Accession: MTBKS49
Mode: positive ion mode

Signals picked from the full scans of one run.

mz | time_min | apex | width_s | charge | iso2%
732.550 | 14.47 | 3.4e1 | 6 | - | -
775.438 | 14.47 | 3.0e1 | 7 | - | -
625.445 | 14.48 | 1.0e2 | 5 | - | -
713.460 | 14.48 | 3.3e1 | 4 | - | -
367.195 | 14.49 | 3.5e1 | 5 | - | -
512.737 | 14.49 | 4.2e1 | 17 | - | -
739.509 | 14.49 | 3.5e1 | 3 | - | -
718.443 | 14.50 | 4.8e1 | 5 | - | -
365.131 | 14.50 | 3.6e1 | 6 | - | -
797.514 | 14.51 | 6.3e1 | 5 | - | -
689.401 | 14.51 | 3.9e1 | 4 | - | -
670.299 | 14.51 | 3.6e1 | 5 | - | -
826.535 | 14.52 | 8.2e1 | 10 | - | -
417.697 | 14.52 | 5.2e1 | 9 | - | -
733.406 | 14.52 | 4.2e1 | 6 | - | -
640.289 | 14.52 | 3.8e1 | 9 | - | -
737.504 | 14.52 | 3.0e1 | 9 | - | -
773.416 | 14.53 | 4.8e1 | 10 | - | -
741.474 | 14.53 | 4.2e1 | 4 | - | -
833.446 | 14.53 | 3.9e1 | 9 | - | -
705.449 | 14.53 | 3.3e1 | 7 | - | -
637.271 | 14.54 | 1.3e2 | 11 | 1 | -
815.440 | 14.54 | 1.1e2 | 10 | - | -
826.527 | 14.54 | 1.0e2 | 9 | - | -
761.486 | 14.54 | 7.3e1 | 15 | - | -
822.542 | 14.54 | 5.5e1 | 7 | 1 | -
636.260 | 14.54 | 5.2e1 | 5 | - | -
417.197 | 14.54 | 9.7e1 | 11 | - | -
469.284 | 14.54 | 7.9e1 | 13 | - | -
736.492 | 14.54 | 6.1e1 | 22 | - | -
517.359 | 14.54 | 5.2e1 | 8 | - | -
808.524 | 14.54 | 4.8e1 | 6 | - | -
777.486 | 14.54 | 4.5e1 | 3 | - | -
256.264 | 14.55 | 1.2e2 | 13 | - | -
661.394 | 14.55 | 5.1e1 | 8 | - | -
879.425 | 14.55 | 3.6e1 | 6 | - | -
744.492 | 14.55 | 3.5e1 | 8 | - | -
656.285 | 14.55 | 3.3e1 | 11 | - | -
633.417 | 14.56 | 1.1e2 | 5 | - | -
418.199 | 14.56 | 1.0e2 | 11 | 1 | -
